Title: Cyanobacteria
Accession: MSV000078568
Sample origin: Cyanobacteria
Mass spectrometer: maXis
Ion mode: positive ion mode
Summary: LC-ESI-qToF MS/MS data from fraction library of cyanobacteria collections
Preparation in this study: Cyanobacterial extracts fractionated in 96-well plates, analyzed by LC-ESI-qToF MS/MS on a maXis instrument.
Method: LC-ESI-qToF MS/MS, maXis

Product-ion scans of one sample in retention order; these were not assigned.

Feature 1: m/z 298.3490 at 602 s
283.179 60
252.872 64
245.076 55
203.985 58
196.981 47
185.031 55
184.887 100
142.076 52

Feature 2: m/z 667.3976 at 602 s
664.439 51
649.301 60
575.260 65
550.290 78
504.254 68
503.236 59
466.230 61
465.231 53
422.249 71
226.959 100

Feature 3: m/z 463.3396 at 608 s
461.380 76
413.447 73
406.875 100
394.215 69
393.208 67
338.189 71
276.121 85
242.279 75
210.114 91
148.080 76

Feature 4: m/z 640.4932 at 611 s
638.554 50
638.399 61
637.531 100
517.162 40
515.832 43
359.116 44
239.266 38
166.109 40
158.984 61
158.965 38

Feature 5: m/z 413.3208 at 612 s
411.473 61
410.469 100
410.251 28
360.005 25
353.795 26
345.222 25
246.063 23
245.061 40
209.036 24
133.091 25

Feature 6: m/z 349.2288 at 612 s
347.120 100
281.916 43
259.851 39
240.961 41
204.037 66
183.207 41
151.102 46

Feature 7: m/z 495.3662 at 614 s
492.549 43
474.326 13
413.267 46
390.149 15
355.304 14
318.794 15
270.322 14
242.288 15
226.951 100
158.959 15

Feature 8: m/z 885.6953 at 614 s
496.568 8
496.299 35
495.564 55
495.299 100
494.565 99
492.553 8
415.267 8
414.266 19
413.262 70
362.932 14

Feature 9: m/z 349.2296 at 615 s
347.249 100
347.126 56
346.148 56
265.847 71
264.157 61
263.019 52
218.169 61
130.009 64
126.065 65
79.972 62

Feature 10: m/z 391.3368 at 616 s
389.173 14
241.196 8
185.140 7
168.038 7
167.033 17
159.113 8
150.025 8
149.022 100
147.117 10
140.814 7

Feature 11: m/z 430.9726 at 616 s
429.319 25
429.276 16
411.390 15
367.157 9
295.151 8
285.290 8
267.277 8
226.953 100
212.888 8
109.101 10

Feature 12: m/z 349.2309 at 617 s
349.232 45
347.257 88
347.216 45
347.169 100
347.129 92
333.150 51
316.911 76
306.704 47
295.144 44
229.060 44

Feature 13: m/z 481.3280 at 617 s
479.329 77
479.269 84
478.780 95
442.311 79
433.334 86
430.130 84
372.895 77
277.918 100
217.920 87
111.079 86

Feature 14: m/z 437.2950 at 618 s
434.332 49
407.719 47
406.206 55
372.210 45
356.153 54
352.284 51
327.943 46
320.861 100
239.148 46
184.887 42

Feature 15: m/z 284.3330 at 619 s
261.898 63
239.155 98
189.163 59
147.182 71
134.096 66
130.123 100
115.969 73
97.099 75

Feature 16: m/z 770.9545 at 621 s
769.423 10
702.867 11
634.864 9
566.887 13
498.900 26
430.913 16
365.139 10
362.921 13
226.949 100
158.964 22

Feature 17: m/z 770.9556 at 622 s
767.538 13
702.867 17
634.867 28
566.892 20
498.894 20
430.920 14
362.927 30
294.933 21
226.951 100
158.965 35

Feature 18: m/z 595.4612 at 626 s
593.354 62
525.269 86
509.267 73
469.257 55
325.064 76
320.862 53
287.115 55
226.951 100
184.888 82
183.131 60

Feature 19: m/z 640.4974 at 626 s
638.542 61
637.741 39
637.536 100
637.378 34
580.461 38
361.116 34
331.202 37
301.175 34
300.995 34
226.946 39

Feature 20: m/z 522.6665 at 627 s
520.683 64
520.585 100
381.366 69
320.866 55
266.293 61
255.167 66
226.945 60
192.148 74
184.889 100
177.054 55

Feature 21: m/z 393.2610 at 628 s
362.188 64
324.046 58
252.204 60
245.125 67
226.949 100
203.186 79
158.965 52
149.023 66
141.960 73
133.082 52

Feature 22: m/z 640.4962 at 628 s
638.529 58
637.542 100
570.310 41
553.298 48
437.196 33
292.049 31
291.122 37
230.115 31
226.950 51
158.968 58

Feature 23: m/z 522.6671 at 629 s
521.156 46
520.584 55
519.339 70
332.772 51
321.861 79
320.861 100
295.185 42
233.125 49
189.087 49
184.885 65

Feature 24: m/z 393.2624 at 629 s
391.303 100
391.198 69
391.163 66
329.174 82
315.146 61
189.084 87
183.021 60
167.030 69
136.068 73
119.082 66

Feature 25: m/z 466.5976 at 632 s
464.309 100
464.250 24
463.776 48
428.282 22
427.277 66
401.963 35
315.156 22
265.963 34
242.288 44
215.086 21

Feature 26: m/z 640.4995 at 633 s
638.559 35
637.536 100
637.383 30
573.404 36
544.370 31
312.291 28
302.983 35
230.915 29
226.949 50
162.022 36

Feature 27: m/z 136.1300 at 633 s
134.099 12
133.962 12
122.088 10
121.087 100
120.078 27
109.081 11
107.071 13
105.062 12
92.047 11
77.018 10

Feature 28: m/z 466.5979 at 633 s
464.295 62
463.770 58
463.269 81
427.282 55
290.808 52
277.221 56
265.965 100
264.962 59
226.951 89
215.086 53

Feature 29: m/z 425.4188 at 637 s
423.221 100
417.251 49
339.153 29
327.146 37
294.033 35
203.173 35
173.093 30
159.967 41
157.103 39
111.116 29

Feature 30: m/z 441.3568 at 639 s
439.329 34
439.290 47
439.239 100
438.501 39
438.301 38
438.238 49
408.780 36
353.120 37
226.949 32
157.083 35

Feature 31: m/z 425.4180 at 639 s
423.268 45
423.222 100
385.247 42
385.181 56
359.143 58
355.281 45
289.916 75
249.187 46
209.035 44
159.957 43

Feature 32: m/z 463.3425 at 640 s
461.165 100
460.246 78
293.168 77
276.158 85
227.948 80
226.953 85
187.988 72
184.888 75
158.965 97
127.149 75

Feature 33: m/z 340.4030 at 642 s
335.910 76
285.071 77
263.231 74
224.889 73
219.069 79
184.896 100
181.159 87
174.910 81
172.168 76
107.082 82

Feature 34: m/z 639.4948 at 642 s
637.535 100
636.470 28
569.307 59
545.868 24
507.084 29
452.227 24
315.975 28
283.257 26
268.735 31
177.122 31

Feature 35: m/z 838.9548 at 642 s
771.475 13
702.859 29
568.890 10
566.889 18
498.902 11
442.299 29
441.297 32
430.913 10
362.926 14
226.950 100

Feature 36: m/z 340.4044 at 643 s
284.295 69
269.959 93
269.081 93
263.060 100
253.100 75
240.256 85
240.228 75
164.044 78
130.120 80
107.965 71

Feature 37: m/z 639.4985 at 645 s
639.500 29
637.535 100
637.448 31
637.406 29
570.310 25
569.318 28
498.904 32
283.262 28
221.115 25
158.960 40

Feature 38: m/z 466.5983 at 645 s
464.287 88
463.763 96
463.290 59
463.236 85
419.127 51
275.165 53
265.966 100
228.228 58
226.945 74
184.887 57

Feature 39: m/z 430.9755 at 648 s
429.314 17
429.207 8
428.712 8
415.245 15
395.214 7
320.857 9
311.296 12
226.952 100
158.966 28
90.978 14

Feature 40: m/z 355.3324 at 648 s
353.306 62
337.212 68
318.664 65
316.193 65
314.186 65
285.288 69
223.134 65
209.049 75
204.081 100
187.056 97

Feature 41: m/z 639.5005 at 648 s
637.537 100
637.463 26
637.416 26
569.323 62
504.957 25
283.264 34
243.943 24
226.954 38
220.097 24
129.096 26

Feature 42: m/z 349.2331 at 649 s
347.151 100
316.002 55
251.150 46
235.927 47
200.141 54
151.088 43

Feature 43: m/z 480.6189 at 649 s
443.941 5
443.305 6
442.296 29
441.297 100
407.208 5
289.136 5
271.326 6
256.299 5
133.087 5
90.978 6

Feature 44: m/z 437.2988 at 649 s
434.728 32
434.297 43
403.321 32
315.170 31
315.108 32
289.133 42
252.881 46
208.158 34
184.885 100
183.211 31

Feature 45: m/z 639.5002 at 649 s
637.536 100
569.301 41
521.332 36
431.903 31
310.308 31
301.169 30
284.315 30
268.966 31
265.967 31
255.231 31

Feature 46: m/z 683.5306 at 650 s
681.474 56
681.431 60
465.267 50
441.302 100
284.811 50
243.115 72
226.950 55
158.971 51
129.997 50
121.070 65

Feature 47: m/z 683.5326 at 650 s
681.373 91
668.488 64
613.332 100
548.230 78
503.857 75
430.909 85
356.195 67
276.180 64
226.953 69
175.048 62

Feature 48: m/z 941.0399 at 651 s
803.293 9
770.877 10
526.405 11
524.602 15
523.600 31
522.597 100
520.578 11
430.911 9
362.922 14
226.952 28

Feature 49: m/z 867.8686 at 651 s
728.793 9
566.899 7
443.302 11
442.303 34
441.297 100
320.857 8
265.965 7
226.949 30
179.806 7
158.963 10

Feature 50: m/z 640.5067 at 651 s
638.608 26
638.541 58
637.538 100
637.470 26
633.581 26
592.280 26
447.899 28
437.924 30
401.959 30
287.895 26

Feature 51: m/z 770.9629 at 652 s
634.869 25
566.884 74
498.899 77
430.911 81
362.925 84
265.981 25
226.951 100
187.060 19
172.065 19
158.960 37

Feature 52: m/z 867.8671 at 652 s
595.843 12
537.902 9
444.322 11
443.305 11
442.303 67
441.295 100
430.914 15
362.919 17
306.896 9
226.949 44

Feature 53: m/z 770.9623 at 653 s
702.859 13
634.870 34
566.894 22
498.895 18
430.911 13
362.928 29
353.323 15
320.873 14
226.949 100
158.959 12

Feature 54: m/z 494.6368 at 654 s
492.538 17
492.448 10
492.290 8
492.257 11
430.915 9
362.923 19
315.167 8
242.277 7
226.950 100
158.963 15

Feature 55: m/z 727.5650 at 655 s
725.514 64
725.401 68
593.815 73
592.815 100
524.814 85
320.863 55
252.874 57
200.957 60
163.150 54
127.040 52

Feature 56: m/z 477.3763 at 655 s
475.807 54
475.159 50
474.317 76
441.302 50
441.265 100
404.965 56
297.316 53
270.323 51
270.286 80
197.000 50

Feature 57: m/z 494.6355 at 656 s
492.554 42
492.496 23
357.138 20
343.213 18
327.199 17
268.803 20
265.797 20
242.282 19
226.950 100
158.963 28

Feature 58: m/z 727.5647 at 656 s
724.305 51
685.440 68
388.839 62
337.241 58
311.259 100
269.972 55
265.969 67
253.064 62
156.988 57
148.085 56

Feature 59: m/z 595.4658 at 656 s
593.508 100
564.360 37
564.308 33
525.283 92
252.873 62
226.953 83
184.894 32
174.078 57
173.077 64
90.988 32

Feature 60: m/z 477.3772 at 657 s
475.815 44
475.317 56
475.280 40
475.251 43
459.282 100
391.209 41
337.147 74
214.256 41
182.904 42
159.121 47
